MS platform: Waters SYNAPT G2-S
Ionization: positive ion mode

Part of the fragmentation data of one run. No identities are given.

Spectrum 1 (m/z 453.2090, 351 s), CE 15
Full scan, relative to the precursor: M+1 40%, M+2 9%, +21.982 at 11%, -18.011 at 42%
120.0527	82
148.9903	61
201.1646	79
205.0876	74
259.1311	76
276.1547	84
276.1596	294
277.0740	123
277.1043	114
277.1435	115
277.1781	1000
278.0804	161
278.1795	292
279.0304	92
279.1555	715
280.0393	76
280.1619	180
280.7181	86
356.1312	71
413.2657	72
414.1244	67
453.2082	180

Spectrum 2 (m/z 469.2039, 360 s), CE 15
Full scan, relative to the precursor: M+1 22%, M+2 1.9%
141.0190	229
157.1037	106
160.0735	75
165.0918	469
178.0611	77
225.1455	83
245.1121	110
257.0847	79
270.9963	77
273.0767	87
284.1594	83
288.0789	89
293.1586	78
293.1706	349
294.1723	194
295.1876	140
296.1262	309
297.1518	79
344.1772	113
345.1812	1000
346.1854	90
454.2180	87

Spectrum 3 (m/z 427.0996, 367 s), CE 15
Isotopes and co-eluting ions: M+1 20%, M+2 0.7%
123.0118	891
142.0765	520
145.1052	470
147.0441	568
169.1010	413
172.0909	421
179.0727	858
204.1468	487
216.9917	380
218.0755	429
251.1222	385
251.1279	787
251.1614	850
252.1313	446
253.1380	635
253.1812	1000
310.2109	380
331.8008	438
355.2419	371
356.2945	479
387.2154	414
388.1378	454

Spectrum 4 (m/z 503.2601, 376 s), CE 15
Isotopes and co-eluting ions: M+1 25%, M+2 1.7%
249.0407	7
295.2037	8
313.2179	5
327.1601	8
329.1696	7
331.2270	7
415.2457	10
503.2610	1000

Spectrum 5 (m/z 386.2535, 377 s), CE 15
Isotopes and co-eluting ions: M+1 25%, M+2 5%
105.0728	611
105.0919	954
108.0812	454
116.0598	398
121.1026	417
129.0693	565
131.0864	907
143.0861	629
145.1000	603
155.0834	435
159.1176	926
161.1313	663
167.0891	389
186.0526	435
187.1481	463
196.1093	759
215.0428	417
221.1280	407
225.1536	407
245.1351	1000
304.8008	380
306.1075	525

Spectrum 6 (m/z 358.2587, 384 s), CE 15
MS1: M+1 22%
105.0684	296
111.0806	240
114.9722	224
115.0566	229
119.0861	324
121.0618	246
128.0643	285
131.0468	218
137.0607	637
144.1016	503
153.0214	218
156.1026	224
161.1344	1000
168.0606	218
176.1113	262
182.1113	207
183.1184	357
186.0929	385
195.9805	207
213.1627	212
215.1116	268
233.1220	207

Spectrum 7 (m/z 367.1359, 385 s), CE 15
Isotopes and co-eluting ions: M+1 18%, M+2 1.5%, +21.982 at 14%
115.0557	288
131.0516	38
132.0582	50
133.0646	47
134.0967	41
137.0607	361
143.0509	76
146.0362	62
160.0532	150
161.0609	48
171.0445	188
175.0759	153
188.0483	100
190.0543	53
203.0708	1000
204.0727	142
267.1226	37
288.1547	150
288.1603	472
289.1599	111
290.1676	49
367.1355	55

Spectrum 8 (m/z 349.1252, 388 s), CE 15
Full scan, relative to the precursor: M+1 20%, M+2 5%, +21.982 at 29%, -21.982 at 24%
109.0663	510
131.0886	430
137.0620	414
147.1184	423
149.1320	748
159.1172	604
169.1022	604
171.0978	1000
181.1011	640
184.1106	414
191.1040	406
195.0832	729
196.0486	496
235.0949	487
237.1171	406
243.0469	406
263.9185	585
266.9780	676
294.0792	459
310.0716	613
321.2242	423
347.0069	487

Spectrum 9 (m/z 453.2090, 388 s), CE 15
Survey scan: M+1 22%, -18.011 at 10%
131.0875	63
135.0810	465
171.0042	66
181.0153	97
181.0846	270
181.0887	97
259.1313	58
277.1403	573
277.1783	272
278.1483	124
278.1848	142
279.0603	1000
279.0663	876
279.1564	415
279.1929	133
280.0661	258
281.1733	342
315.1668	180
353.1686	67
355.4154	57
413.2644	59
453.2112	72

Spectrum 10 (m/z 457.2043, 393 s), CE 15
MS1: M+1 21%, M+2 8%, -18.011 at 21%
157.1015	366
163.1107	139
181.1012	170
193.1018	369
199.1350	139
214.9212	155
225.1673	153
256.1116	189
261.0937	199
263.1661	161
267.1429	242
271.0394	177
277.1118	142
281.0860	173
281.1696	502
283.1247	441
283.1904	1000
283.2234	230
283.6897	167
284.1305	265
284.1891	186
297.1493	202

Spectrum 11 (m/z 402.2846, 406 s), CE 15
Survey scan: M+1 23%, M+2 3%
107.0838	342
119.0850	1000
121.1030	448
123.0082	469
141.0195	417
147.1196	510
155.0402	396
161.0871	385
173.0965	427
193.0507	312
203.0011	323
203.1782	344
239.1594	448
277.1382	406
293.1857	333
298.2511	312
328.1161	323
356.0876	406
361.2004	385
377.1468	365
387.0731	354
387.2471	312

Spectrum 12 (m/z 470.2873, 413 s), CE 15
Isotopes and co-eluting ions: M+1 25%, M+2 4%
111.0008	119
142.0450	77
161.1346	100
180.1035	84
181.8180	71
210.9615	116
212.9589	86
220.9634	208
221.9631	68
229.9375	247
229.9688	125
231.9355	185
249.9475	112
293.1701	198
294.1798	148
297.0100	81
297.1408	168
297.2393	121
309.7466	74
314.9856	166
332.9958	90
470.2881	1000

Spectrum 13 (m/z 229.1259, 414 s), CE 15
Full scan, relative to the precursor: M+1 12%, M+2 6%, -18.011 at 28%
110.9985	589
115.0567	550
115.9809	411
117.0695	625
127.0201	589
129.0737	946
131.0868	571
132.9072	714
145.0616	464
145.1000	536
148.0170	1000
149.1230	482
156.0837	428
157.0819	497
159.0796	893
167.0733	500
172.1212	536
173.0953	750
173.1397	859
186.1333	411
187.1479	625
216.0796	482

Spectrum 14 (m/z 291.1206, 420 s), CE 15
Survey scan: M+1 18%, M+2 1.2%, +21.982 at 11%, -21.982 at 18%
111.0790	357
119.0860	414
125.0108	426
134.0621	1000
142.0338	500
142.9610	400
146.0978	428
147.1184	428
149.0611	428
151.0033	414
161.1306	557
162.1345	514
163.0114	586
176.0306	514
187.0789	414
193.1248	800
217.0893	400
229.1029	529
234.1370	457
237.1128	486
247.1411	371
248.2199	971

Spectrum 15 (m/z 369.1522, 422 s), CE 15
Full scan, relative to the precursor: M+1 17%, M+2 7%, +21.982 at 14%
103.0368	648
105.0717	521
129.0683	873
147.1176	1000
165.0724	394
170.9964	451
181.0101	423
201.0888	451
215.0366	394
224.1400	539
225.1628	578
229.1260	549
243.1091	437
248.1295	451
270.0682	394
291.2127	479
301.2228	887
311.1472	704
335.2131	408
355.1781	484
355.1842	431
355.2715	390

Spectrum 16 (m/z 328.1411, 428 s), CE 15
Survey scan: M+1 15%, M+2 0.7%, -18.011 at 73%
187.0757	240
193.0753	219
193.0806	249
194.0856	177
199.0798	181
201.0917	504
202.0990	469
203.1078	277
208.0988	1000
209.1027	273
215.1031	239
227.1075	277
229.1084	208
238.1109	696
245.1187	386
250.1070	250
259.1161	586
268.1149	204
268.1226	587
280.1226	219
298.1263	356
298.1339	450

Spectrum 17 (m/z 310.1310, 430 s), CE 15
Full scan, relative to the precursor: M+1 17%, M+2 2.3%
105.0700	968
114.9850	564
119.0890	758
121.0981	516
131.0870	742
133.1013	500
159.0845	661
193.0543	871
195.0484	436
199.0238	468
205.1034	532
209.1301	548
209.8697	530
213.0921	709
216.0974	919
220.1389	758
249.1034	564
264.1310	661
265.1579	1000
268.9146	597
305.9504	452
308.2508	436

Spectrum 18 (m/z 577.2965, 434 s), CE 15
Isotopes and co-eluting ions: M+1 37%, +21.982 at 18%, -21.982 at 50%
107.0860	370
121.1002	313
161.1318	337
169.0142	315
209.1325	424
339.1632	370
351.1517	446
356.0647	446
370.3496	750
384.2528	424
399.2460	326
401.2598	566
403.2841	479
405.2498	326
413.9147	359
421.2236	348
475.5012	457
494.2698	381
501.1827	392
527.1261	381
559.2822	403
577.2960	1000

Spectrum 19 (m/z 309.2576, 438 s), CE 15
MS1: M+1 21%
105.0688	861
119.0850	800
122.9723	708
131.0849	908
142.0782	723
157.1027	400
168.0963	461
175.9884	461
190.0320	354
206.8448	385
209.1293	477
209.8754	938
210.8723	636
210.8796	489
217.1234	508
230.0413	554
250.9030	354
256.0817	692
263.1718	400
265.2161	385
285.1626	631
309.2532	1000

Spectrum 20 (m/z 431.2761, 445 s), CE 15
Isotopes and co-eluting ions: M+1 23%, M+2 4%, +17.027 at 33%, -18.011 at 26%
104.9719	74
105.0691	47
122.1051	40
122.9744	61
131.0867	52
133.0634	40
144.0881	45
147.1171	81
159.1154	47
185.1321	49
210.1272	45
233.0118	62
245.9422	42
256.2202	55
278.9996	85
338.2592	42
353.8877	44
357.1338	42
364.3513	52
382.3275	45
413.2806	54
431.2758	1000

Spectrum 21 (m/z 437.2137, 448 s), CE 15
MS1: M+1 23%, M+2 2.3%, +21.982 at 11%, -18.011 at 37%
135.1134	673
154.1201	796
161.1341	796
170.9933	551
173.8085	939
184.9736	571
189.0928	653
202.9938	877
228.9492	653
251.1220	612
261.1410	612
263.2386	633
265.0950	898
275.1617	939
276.2940	592
279.9289	592
320.7778	633
336.9396	1000
349.2332	551
359.1911	551
405.9220	816
435.1919	939

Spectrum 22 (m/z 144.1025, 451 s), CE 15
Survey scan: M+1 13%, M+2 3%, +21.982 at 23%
118.0722	1000
127.0609	654
129.0711	654
133.0870	885
144.1039	916

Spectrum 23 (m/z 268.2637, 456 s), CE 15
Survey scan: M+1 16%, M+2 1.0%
100.0760	228
120.0898	150
128.0670	192
129.0701	235
135.1146	185
138.1774	242
141.9381	135
144.0943	228
170.0857	185
180.0898	214
186.1002	242
189.1653	199
189.9840	135
195.0691	171
199.1469	228
200.1264	214
209.2233	221
212.1075	207
212.1296	164
214.0716	192
228.0632	171
268.2634	1000

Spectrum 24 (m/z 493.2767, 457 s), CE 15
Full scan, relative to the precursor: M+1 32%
109.1049	72
172.1356	60
178.8348	53
194.9807	45
251.1993	77
317.2417	113
319.1871	52
319.2610	51
321.2366	80
362.2052	55
371.1654	46
387.8238	52
390.2137	45
391.1675	150
397.3281	45
411.6544	83
419.2209	46
434.8314	46
437.3021	50
474.2576	65
475.2681	180
493.2735	1000

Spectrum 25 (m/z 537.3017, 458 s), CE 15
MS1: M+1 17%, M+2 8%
183.1040	96
184.8891	140
185.0485	107
266.0673	102
282.0829	99
291.0971	124
320.3818	152
326.3552	102
330.8002	93
361.2335	751
361.2693	158
363.2826	140
365.2600	106
403.0645	115
414.1566	93
435.1965	242
437.1394	99
464.3946	96
465.2142	96
483.8268	93
537.2989	1000
537.3069	846

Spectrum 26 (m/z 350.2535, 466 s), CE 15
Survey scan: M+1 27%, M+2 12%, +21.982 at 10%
104.0621	331
105.0693	488
115.0578	598
115.0917	380
116.0974	674
121.1009	508
143.0902	801
145.0967	318
169.0638	203
171.1212	1000
177.9350	242
184.8910	381
203.0674	331
207.0390	267
207.8417	254
209.0616	560
221.1206	432
254.1438	292
277.0915	267
294.0104	267
311.1286	229
323.0841	280

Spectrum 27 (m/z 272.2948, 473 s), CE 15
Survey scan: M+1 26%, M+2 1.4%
105.0691	452
145.0525	1000
155.9612	415
158.0996	976
172.1187	829
177.1289	439
180.0408	366
185.0981	463
185.1105	512
200.9785	342
216.1416	463
229.1209	561
245.0802	439
262.8828	683
266.1063	366

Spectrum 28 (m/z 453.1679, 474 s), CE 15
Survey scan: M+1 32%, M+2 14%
138.9875	419
147.1209	371
151.0085	246
179.0713	248
179.9997	237
189.0184	876
193.0506	218
199.0944	524
206.0763	438
224.9197	428
229.1209	267
243.1185	267
275.0398	305
281.1501	419
299.0734	229
301.8448	190
351.8029	200
396.8438	324
413.2660	1000
414.2724	505
419.2253	219
421.2323	409

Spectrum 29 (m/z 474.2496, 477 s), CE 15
141.8485	226
184.8916	306
191.9889	387
203.1032	355
221.2697	436
244.1450	452
250.1770	452
255.2322	419
271.0563	436
271.1910	532
283.8511	306
289.2384	258
311.0686	306
335.8372	419
340.1766	726
351.8331	436
358.7303	1000
363.7578	323
379.0816	500
434.2089	274
437.2302	532
474.2491	871

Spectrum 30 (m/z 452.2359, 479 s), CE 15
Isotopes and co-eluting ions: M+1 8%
116.9929	163
119.0837	245
138.0602	255
143.0876	184
172.0869	214
182.0566	296
188.9404	153
188.9849	224
189.0217	204
224.9225	296
230.9008	194
249.2123	204
282.1122	194
312.7771	235
351.8917	153
367.1414	153
391.1870	194
413.2617	1000
414.2660	173
438.3450	367

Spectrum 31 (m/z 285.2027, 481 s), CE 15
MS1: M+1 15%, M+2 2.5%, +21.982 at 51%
115.0518	600
126.9314	628
131.0601	428
143.0850	514
149.1080	886
151.0650	742
169.0958	600
184.8903	1000
185.1707	686
189.8301	829
195.1150	800
202.0268	743
204.0944	571
208.0383	829
227.1960	543
229.1027	657
229.1618	800
254.7569	543
258.1243	686
270.2438	628
279.9804	999
282.8144	943

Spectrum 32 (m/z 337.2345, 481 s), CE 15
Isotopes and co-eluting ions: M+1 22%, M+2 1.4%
109.0673	168
147.0911	84
164.1502	121
164.9293	110
173.0183	73
229.9786	152
241.1800	84
250.1493	84
255.1902	220
258.8043	84
260.2918	105
283.1387	105
292.2022	79
292.9635	84
319.3395	89
326.8683	73
334.3730	184
337.2347	1000

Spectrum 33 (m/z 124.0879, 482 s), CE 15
100.0352	418
124.0886	1000

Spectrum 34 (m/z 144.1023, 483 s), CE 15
119.0728	457
144.1028	1000

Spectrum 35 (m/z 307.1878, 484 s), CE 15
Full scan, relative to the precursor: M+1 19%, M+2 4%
135.9797	222
141.0733	302
149.0695	556
160.9901	252
164.8677	317
165.0317	222
166.0849	1000
179.9583	238
186.7921	428
192.1794	302
203.9719	254
228.0916	286
246.8043	286
249.8396	286
250.8994	270
262.1228	302
289.1047	254
291.2135	222
307.1872	508

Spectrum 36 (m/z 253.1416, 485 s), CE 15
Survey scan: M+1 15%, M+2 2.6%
136.0333	1000
139.0522	448
145.0666	259
153.0688	241
169.0725	344
170.0327	328
179.0889	276
197.1167	448
209.1206	517

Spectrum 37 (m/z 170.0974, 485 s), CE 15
144.0828	1000
146.1508	899
153.0722	692
156.0661	519

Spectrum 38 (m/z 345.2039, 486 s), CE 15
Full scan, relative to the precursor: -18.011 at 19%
102.9611	582
162.0899	326
164.9207	930
175.8761	512
215.1069	604
223.0384	442
227.8869	628
242.9229	442
249.1334	1000
251.8186	442
260.1501	582
299.1970	674
325.1636	326
329.1873	349

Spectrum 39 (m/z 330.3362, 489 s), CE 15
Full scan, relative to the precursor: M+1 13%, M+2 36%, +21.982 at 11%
119.0867	259
136.0608	1000
146.0623	310
147.1148	328
182.0580	464
200.8312	448
210.1161	396
227.0282	293
233.9695	517
246.2482	689
249.8294	448
249.9560	396
250.1105	604
250.8584	414
270.3047	379
270.9989	362
273.1233	259
284.8723	414
291.9615	362
304.3153	466
311.3174	362
330.3335	586

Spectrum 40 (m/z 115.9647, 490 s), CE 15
115.0553	1000

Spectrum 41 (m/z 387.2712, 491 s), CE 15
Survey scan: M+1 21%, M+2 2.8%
124.0205	579
136.0217	614
138.9321	298
149.0204	787
149.0275	297
154.0857	333
182.8940	263
184.8934	351
188.1146	386
207.0764	333
208.0455	509
221.0029	332
230.1640	333
242.2689	296
252.8457	474
255.2313	263
298.3105	333
298.8535	368
343.2254	1000
366.3904	386
387.2685	930

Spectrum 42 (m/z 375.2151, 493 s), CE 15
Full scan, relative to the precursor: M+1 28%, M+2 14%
129.0452	437
156.0138	187
163.0730	747
204.1016	507
231.0219	213
234.8274	200
245.3081	253
252.9639	307
255.2318	320
276.1796	600
295.1946	227
308.3782	187
317.2072	493
329.1737	1000
375.2134	227

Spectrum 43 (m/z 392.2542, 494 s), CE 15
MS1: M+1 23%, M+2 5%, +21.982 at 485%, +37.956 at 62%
149.0223	375
150.0254	425
166.0832	800
184.8904	475
226.9595	675
231.1264	400
232.7954	375
238.0825	650
277.2096	400
278.9061	422
288.2893	1000
337.2139	550
356.7932	375
368.1468	475

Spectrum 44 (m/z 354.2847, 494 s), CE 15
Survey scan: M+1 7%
129.0567	358
145.0655	423
164.8737	1000
166.8927	501
167.0742	478
190.0595	478
209.1007	621
231.1433	382
249.1200	645
253.1495	478
288.2904	454
313.1413	907
323.1857	740
336.1612	382
337.1735	883
339.7131	525

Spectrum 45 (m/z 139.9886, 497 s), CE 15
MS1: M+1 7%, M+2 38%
123.9025	1000

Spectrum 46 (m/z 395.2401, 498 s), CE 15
124.9940	458
174.1888	828
213.0556	229
226.9024	331
250.8190	216
264.1054	191
308.1136	204
312.3260	471
322.8601	229
339.1433	331
353.4051	242
357.1565	242
379.2792	255
395.2372	1000

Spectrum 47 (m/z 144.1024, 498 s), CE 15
117.0602	234
144.1009	1000

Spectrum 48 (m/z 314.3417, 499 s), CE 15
111.0000	514
122.9748	622
135.1082	541
155.8679	432
184.0897	676
186.1295	378
198.9187	432
204.0638	378
226.0962	1000
230.0303	459
244.1107	676
274.1923	838
276.0157	837
314.3443	648

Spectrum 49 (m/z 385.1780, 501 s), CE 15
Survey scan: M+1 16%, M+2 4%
156.0425	361
165.8645	542
169.1022	346
170.0086	271
184.8912	511
192.9407	256
195.0050	361
207.0768	301
261.2873	361
271.1645	481
287.6864	707
297.7372	571
318.2935	361
320.7313	466
323.9128	286
327.8073	346
329.7532	271
331.1158	542
339.8524	346
341.1892	271
368.9911	466
385.1767	1000

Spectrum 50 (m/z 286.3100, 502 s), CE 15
117.9660	383
145.1026	340
167.0891	396
168.9413	489
169.0015	532
175.1233	298
205.9613	319
222.9091	404
227.0266	298
238.8997	319
240.0006	660
268.2921	468
277.9672	383
286.3095	1000

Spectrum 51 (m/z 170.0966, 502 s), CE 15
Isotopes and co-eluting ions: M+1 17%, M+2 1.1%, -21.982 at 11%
117.0573	606
132.0821	576
140.9053	1000
170.0993	727

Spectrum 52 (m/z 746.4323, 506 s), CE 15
166.0827	38
257.8934	45
267.0992	36
375.1989	79
383.2158	36
386.1855	38
402.2094	36
426.1225	53
476.6618	55
551.6721	51
602.8370	49
615.3131	43
618.4125	62
641.8846	53
642.5678	94
649.9601	43
657.3668	41
664.6682	49
680.8875	45
683.5630	87
685.0165	70
746.4282	1000

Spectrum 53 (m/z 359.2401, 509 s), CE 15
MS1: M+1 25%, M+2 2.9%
103.8528	104
106.0549	121
119.0851	148
133.9001	74
134.0629	96
170.0880	65
172.9681	78
184.8893	113
187.1120	152
252.0235	65
256.8740	61
264.8341	91
271.7910	152
280.9062	96
304.0773	65
314.3467	109
315.1378	65
326.8648	109
340.3580	96
345.0351	148
346.9716	65
359.2391	1000

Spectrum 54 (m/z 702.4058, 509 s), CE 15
114.0694	135
203.0303	128
216.8413	81
222.1184	162
321.2047	95
375.0795	659
435.3323	98
465.5360	88
498.4159	105
542.6865	108
551.2993	98
556.8481	162
589.8470	155
590.6967	139
607.7737	112
629.5988	155
636.3621	220
637.3630	216
648.1924	88
658.9025	91
684.1852	122
702.4073	1000

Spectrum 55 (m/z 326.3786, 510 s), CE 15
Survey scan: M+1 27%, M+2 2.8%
103.0549	184
122.9761	225
136.0361	172
153.9719	227
154.8305	172
190.0950	391
190.1433	425
209.8726	299
243.0307	184
257.1175	299
263.7233	195
266.1170	276
287.1940	241
301.0136	1000
313.7215	172
326.3741	908

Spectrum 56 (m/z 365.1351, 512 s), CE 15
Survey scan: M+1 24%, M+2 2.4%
109.1040	487
136.8616	432
149.9054	216
154.9732	270
164.9825	243
175.8717	364
179.7829	227
233.9078	243
234.9940	257
237.2572	338
240.8943	446
245.7965	487
260.7534	933
261.1493	324
262.8643	270
278.2692	203
278.9875	324
302.1368	230
316.0420	567
337.1762	270
347.1249	230
365.1364	1000

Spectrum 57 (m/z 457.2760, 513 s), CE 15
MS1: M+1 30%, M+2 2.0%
313.1617	7
457.2771	1000

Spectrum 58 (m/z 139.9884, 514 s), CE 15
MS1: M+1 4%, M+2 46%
100.9590	1000

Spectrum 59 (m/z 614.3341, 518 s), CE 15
106.8954	147
156.0398	191
200.8627	147
244.0758	367
266.8669	206
313.0859	213
315.1795	382
351.2420	176
404.7692	228
407.9348	213
435.2534	309
464.7774	228
479.1385	286
482.7595	191
491.3827	198
506.4250	213
529.4952	397
548.8039	272
575.2602	184
575.3832	206
599.8423	169
614.3350	1000

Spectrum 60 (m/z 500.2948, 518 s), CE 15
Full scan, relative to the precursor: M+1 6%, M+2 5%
130.0729	375
171.0660	425
184.8900	350
231.1354	350
244.1228	425
258.8159	400
281.9603	950
302.0460	700
339.1219	500
359.0011	850
372.0665	375
375.0362	600
385.1768	575
387.1852	575
409.2865	350
421.0626	475
428.9044	350
457.4920	575
479.2493	1000
481.3714	525
500.2950	800

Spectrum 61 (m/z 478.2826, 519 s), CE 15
105.0692	516
147.0799	379
163.0099	741
183.2126	345
184.1047	569
186.1314	431
200.8692	1000
230.8646	500
240.8866	362
260.1196	845
267.1768	931
273.1317	362
287.0959	448
330.7266	500
334.1456	552
349.1642	431
366.1297	414
371.7171	689
423.2181	535
433.1868	414
441.3041	689
459.7754	414

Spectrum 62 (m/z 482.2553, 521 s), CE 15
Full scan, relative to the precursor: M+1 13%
133.0900	166
243.1216	249
243.9296	159
271.1534	221
275.9322	159
282.9470	166
283.8152	166
303.1470	318
304.8553	263
325.0712	152
326.8074	180
353.1533	159
391.1917	173
408.8287	166
408.8671	180
438.1962	207
445.9070	242
471.2550	159
475.1573	221
479.8863	180
479.9293	214
482.2550	1000

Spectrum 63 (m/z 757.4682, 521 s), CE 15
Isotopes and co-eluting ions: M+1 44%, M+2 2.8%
156.0393	135
258.8208	256
279.1624	161
287.1017	126
316.1855	226
343.8875	282
348.8989	152
371.3632	122
372.8681	156
375.7519	196
378.7612	226
385.1723	117
437.8950	126
448.9422	117
457.0496	135
485.1624	178
534.4808	148
576.6948	152
679.8295	135
719.2818	230
757.4576	240
757.4761	1000
